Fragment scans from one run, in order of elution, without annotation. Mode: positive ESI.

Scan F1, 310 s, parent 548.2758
- 530.252 / 100
- 531.256 / 44
- 532.262 / 10
- 486.262 / 5
- 502.261 / 4
- 512.242 / 3
- 484.247 / 3
- 503.262 / 3
- 513.248 / 2

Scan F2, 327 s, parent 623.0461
- 540.006 / 100
- 477.990 / 53
- 393.970 / 41
- 558.016 / 40
- 475.995 / 32
- 331.955 / 31
- 289.948 / 27
- 455.988 / 21
- 351.961 / 20
- 269.943 / 19
- 247.937 / 15
- 287.950 / 14
- 415.972 / 14
- 413.982 / 14

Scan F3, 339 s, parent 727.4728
- 641.345 / 100
- 463.241 / 65
- 243.119 / 50
- 723.977 / 46
- 435.221 / 45
- 214.120 / 40
- 287.150 / 37

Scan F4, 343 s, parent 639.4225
- 553.299 / 100
- 271.154 / 81
- 215.092 / 51
- 274.142 / 51
- 635.919 / 50
- 636.404 / 41

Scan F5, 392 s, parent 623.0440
- 623.035 / 100
- 540.007 / 96
- 393.970 / 46
- 477.993 / 36
- 558.020 / 35
- 455.989 / 30
- 475.993 / 29
- 331.955 / 26
- 413.977 / 25
- 274.935 / 20
- 290.932 / 18
- 415.977 / 15
- 349.965 / 15
- 287.949 / 13

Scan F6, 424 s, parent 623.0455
- 540.004 / 100
- 393.967 / 44
- 477.988 / 35
- 558.015 / 33
- 475.993 / 26
- 413.977 / 26
- 331.956 / 25
- 455.983 / 23
- 415.970 / 22
- 311.945 / 19
- 290.928 / 17
- 329.961 / 16
- 269.942 / 15
- 245.937 / 14

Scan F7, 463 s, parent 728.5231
- 687.454 / 100
- 685.444 / 94

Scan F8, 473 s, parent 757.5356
- 755.519 / 100
- 754.836 / 86
- 732.153 / 82
- 732.816 / 74
- 755.205 / 71
- 755.011 / 69

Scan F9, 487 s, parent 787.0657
- 785.533 / 100
- 784.203 / 64
- 784.539 / 60
- 783.548 / 32
- 784.881 / 27
- 783.870 / 26
- 523.473 / 18
- 785.210 / 17
- 766.504 / 16
- 524.471 / 12
- 766.161 / 11

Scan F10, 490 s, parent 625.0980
- 622.029 / 100
- 623.036 / 27
- 340.355 / 15
- 540.004 / 12
- 311.291 / 10
- 622.675 / 7
- 383.331 / 7
- 365.319 / 5
- 477.986 / 5
- 625.099 / 4
- 413.979 / 4
- 455.981 / 4
- 541.002 / 4
- 312.301 / 4

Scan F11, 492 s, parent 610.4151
- 351.300 / 100
- 369.315 / 82
- 352.279 / 62
- 608.651 / 59
- 591.633 / 57

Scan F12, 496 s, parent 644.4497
- 641.933 / 100
- 641.427 / 79
- 641.675 / 77
- 640.940 / 59
- 642.428 / 37
- 641.189 / 37
- 642.193 / 26
- 642.686 / 19

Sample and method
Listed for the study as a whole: Streptomyces cattleya RLe1, Streptomyces mobaraensis RLe3, Streptomyces albospinus RLe7, Streptomyces lividans RLe9
Instrument: micrOTOF-Q II
Study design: Endophytic Streptomyces, Kitasatospora and Coniochaeta strains from Lychnophora ericoides were grown alone and in pairwise co-cultures on solid medium. Extracts were analysed by LC-MS/MS and molecular networking to find metabolites induced by microbial interaction.
Medium: solid medium
Time: 96 hours
Data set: Lychnophora ericoides Endophytes Coculture 02
